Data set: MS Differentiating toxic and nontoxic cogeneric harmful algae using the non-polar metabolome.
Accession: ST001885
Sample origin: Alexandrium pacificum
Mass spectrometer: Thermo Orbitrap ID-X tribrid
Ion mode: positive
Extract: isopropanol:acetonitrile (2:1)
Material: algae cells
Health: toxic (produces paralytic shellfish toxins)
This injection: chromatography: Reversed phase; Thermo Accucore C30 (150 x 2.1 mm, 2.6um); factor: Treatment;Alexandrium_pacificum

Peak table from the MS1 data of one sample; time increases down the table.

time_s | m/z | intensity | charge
44 | 170.066 | 4.0e6 | 1
44 | 223.989 | 2.3e6 | 1
44 | 242.000 | 1.7e6 | -
44 | 252.144 | 1.4e6 | -
44 | 274.018 | 1.2e6 | 1
44 | 265.016 | 1.1e6 | 1
44 | 284.047 | 1.0e6 | 1
44 | 166.086 | 7.7e5 | -
44 | 152.036 | 6.5e5 | -
44 | 243.997 | 6.5e5 | -
44 | 261.031 | 6.3e5 | -
44 | 157.058 | 5.5e5 | -
45 | 254.987 | 1.3e6 | 1
45 | 174.149 | 1.1e6 | -
45 | 244.958 | 1.0e6 | -
45 | 231.971 | 9.4e5 | 1
45 | 614.385 | 9.2e5 | 2
45 | 680.515 | 8.4e5 | -
45 | 202.180 | 7.8e5 | -
45 | 263.989 | 7.4e5 | -
45 | 190.056 | 7.2e5 | -
45 | 680.424 | 6.6e5 | 2
45 | 246.955 | 6.5e5 | -
45 | 265.986 | 6.0e5 | -
45 | 702.437 | 5.8e5 | 2
45 | 171.067 | 5.4e5 | -
45 | 548.346 | 5.4e5 | 2
45 | 592.372 | 5.3e5 | 2
45 | 347.145 | 3.3e6 | 1
45 | 245.113 | 2.6e6 | 1
45 | 285.145 | 2.2e6 | 1
45 | 179.074 | 1.1e6 | -
45 | 636.398 | 8.8e5 | 2
45 | 658.411 | 7.4e5 | 2
45 | 489.314 | 5.6e5 | -
45 | 570.359 | 5.5e5 | 2
46 | 349.183 | 3.4e6 | 1
46 | 393.210 | 3.0e6 | 1
46 | 184.032 | 1.8e6 | -
46 | 437.236 | 1.6e6 | 1
46 | 195.061 | 8.9e5 | -
46 | 298.012 | 8.8e5 | -
46 | 196.008 | 8.0e5 | -
46 | 828.516 | 7.7e5 | 1
46 | 202.042 | 7.0e5 | -
46 | 724.451 | 6.7e5 | -
46 | 481.262 | 6.7e5 | -
46 | 525.288 | 6.1e5 | -
46 | 569.314 | 5.6e5 | -
46 | 652.411 | 3.7e6 | 1
46 | 213.091 | 3.1e6 | 1
46 | 171.044 | 2.7e6 | 1
46 | 229.054 | 2.6e6 | -
46 | 153.034 | 2.6e6 | 1
46 | 696.438 | 2.6e6 | 1
46 | 341.037 | 1.9e6 | 1
46 | 305.157 | 1.6e6 | -
46 | 740.464 | 1.5e6 | 1
46 | 784.490 | 1.1e6 | 1
46 | 285.025 | 1.0e6 | 1
46 | 308.041 | 9.4e5 | -
46 | 267.014 | 8.6e5 | 1
46 | 261.131 | 7.7e5 | -
46 | 331.008 | 7.6e5 | -
46 | 166.065 | 6.5e5 | -
46 | 333.005 | 5.9e5 | -
47 | 300.202 | 3.7e6 | 1
47 | 332.129 | 3.6e6 | 1
47 | 238.086 | 3.5e6 | 1
47 | 311.108 | 2.3e6 | -
47 | 239.149 | 2.2e6 | 1
47 | 321.137 | 1.2e6 | -
47 | 352.066 | 1.1e6 | -
47 | 415.254 | 9.9e5 | -
47 | 409.183 | 8.6e5 | -
47 | 365.157 | 8.0e5 | -
47 | 195.123 | 6.2e5 | -
47 | 329.134 | 6.2e5 | -
47 | 701.494 | 6.2e5 | -
47 | 465.046 | 5.7e5 | -
47 | 916.568 | 5.4e5 | -
47 | 453.845 | 3.2e6 | -
47 | 372.259 | 1.3e6 | 1
47 | 416.285 | 1.1e6 | -
47 | 696.538 | 7.6e5 | 1
47 | 724.570 | 7.6e5 | -
47 | 328.233 | 6.6e5 | -
47 | 340.259 | 6.2e5 | -
48 | 216.123 | 3.6e6 | -
48 | 290.160 | 3.3e6 | -
48 | 304.175 | 2.6e6 | 1
48 | 260.149 | 2.0e6 | -
48 | 287.149 | 1.4e6 | -
48 | 242.139 | 1.1e6 | -
48 | 905.679 | 9.0e5 | -
48 | 292.176 | 7.0e5 | -
48 | 222.149 | 6.8e5 | -
48 | 246.134 | 6.7e5 | -
48 | 181.086 | 6.5e5 | -
48 | 308.186 | 6.4e5 | -
48 | 498.401 | 6.1e5 | -
49 | 230.139 | 3.3e6 | -
49 | 213.112 | 3.3e6 | -
49 | 195.102 | 1.5e6 | -
49 | 177.091 | 1.2e6 | -
49 | 350.217 | 1.1e6 | -
49 | 199.096 | 1.0e6 | -
49 | 288.144 | 8.1e5 | -
49 | 245.138 | 5.7e5 | -
49 | 332.170 | 3.4e6 | 1
49 | 314.196 | 3.3e6 | -
49 | 209.117 | 2.9e6 | -
49 | 255.123 | 2.9e6 | -
49 | 286.165 | 2.4e6 | 1
49 | 225.112 | 1.2e6 | -
49 | 163.112 | 1.1e6 | -
49 | 317.215 | 1.0e6 | -
49 | 362.181 | 8.9e5 | -
49 | 284.149 | 7.1e5 | -
49 | 233.117 | 6.3e5 | -
49 | 173.096 | 5.8e5 | -
50 | 269.138 | 3.9e6 | 1
50 | 244.154 | 3.4e6 | -
50 | 346.186 | 3.4e6 | 1
50 | 271.154 | 2.7e6 | -
50 | 191.107 | 2.6e6 | -
50 | 265.144 | 1.7e6 | -
50 | 432.223 | 1.7e6 | -
50 | 336.202 | 1.6e6 | -
50 | 221.117 | 1.3e6 | -
50 | 344.170 | 1.1e6 | -
50 | 304.212 | 1.1e6 | -
50 | 373.222 | 9.8e5 | -
50 | 183.102 | 9.8e5 | -
50 | 243.123 | 9.1e5 | -
50 | 420.223 | 8.6e5 | -
50 | 341.159 | 8.4e5 | -
50 | 315.144 | 7.5e5 | -
50 | 406.207 | 7.5e5 | -
50 | 336.217 | 6.8e5 | -
50 | 430.207 | 6.0e5 | -
50 | 279.123 | 5.9e5 | -
50 | 300.144 | 5.9e5 | -
50 | 348.165 | 5.8e5 | -
50 | 318.155 | 5.8e5 | -
50 | 312.181 | 5.5e5 | -
50 | 315.180 | 3.4e6 | 1
50 | 390.212 | 3.2e6 | 1
50 | 302.160 | 2.9e6 | 1
50 | 372.202 | 2.7e6 | 1
50 | 392.228 | 2.7e6 | 1
50 | 348.202 | 2.7e6 | -
50 | 257.138 | 2.7e6 | -
50 | 281.138 | 2.5e6 | -
50 | 299.149 | 2.5e6 | -
50 | 334.186 | 2.1e6 | -
50 | 358.186 | 2.1e6 | -
50 | 251.128 | 1.7e6 | -
50 | 428.228 | 1.7e6 | -
50 | 376.197 | 1.7e6 | -
50 | 314.160 | 1.7e6 | -
50 | 444.223 | 1.5e6 | -
50 | 361.241 | 1.4e6 | -
50 | 355.175 | 1.4e6 | -
50 | 378.212 | 1.4e6 | -
50 | 328.175 | 1.4e6 | -
50 | 298.165 | 1.4e6 | -
50 | 343.175 | 1.3e6 | -
50 | 458.238 | 1.3e6 | -
50 | 414.212 | 1.3e6 | -
50 | 285.133 | 1.2e6 | -
50 | 311.149 | 1.2e6 | 1
50 | 329.159 | 1.1e6 | -
50 | 418.207 | 1.1e6 | -
50 | 297.133 | 1.0e6 | -
50 | 436.254 | 1.0e6 | -
50 | 374.181 | 9.8e5 | -
50 | 203.107 | 8.9e5 | -
50 | 276.181 | 8.9e5 | -
50 | 382.244 | 8.6e5 | -
50 | 173.448 | 8.4e5 | -
50 | 387.201 | 8.2e5 | -
50 | 500.249 | 8.0e5 | -
50 | 463.273 | 7.9e5 | -
50 | 384.202 | 7.7e5 | -
50 | 447.242 | 7.1e5 | -
50 | 381.191 | 7.0e5 | -
50 | 246.170 | 6.9e5 | -
50 | 217.122 | 6.9e5 | -
50 | 159.117 | 6.7e5 | -
50 | 506.260 | 6.7e5 | -
50 | 404.192 | 6.6e5 | -
50 | 385.186 | 6.2e5 | -
50 | 373.186 | 6.2e5 | -
50 | 189.127 | 6.0e5 | -
50 | 367.175 | 5.9e5 | -
50 | 371.170 | 5.9e5 | -
50 | 261.149 | 5.9e5 | -
50 | 327.144 | 5.8e5 | -
50 | 370.186 | 5.5e5 | -
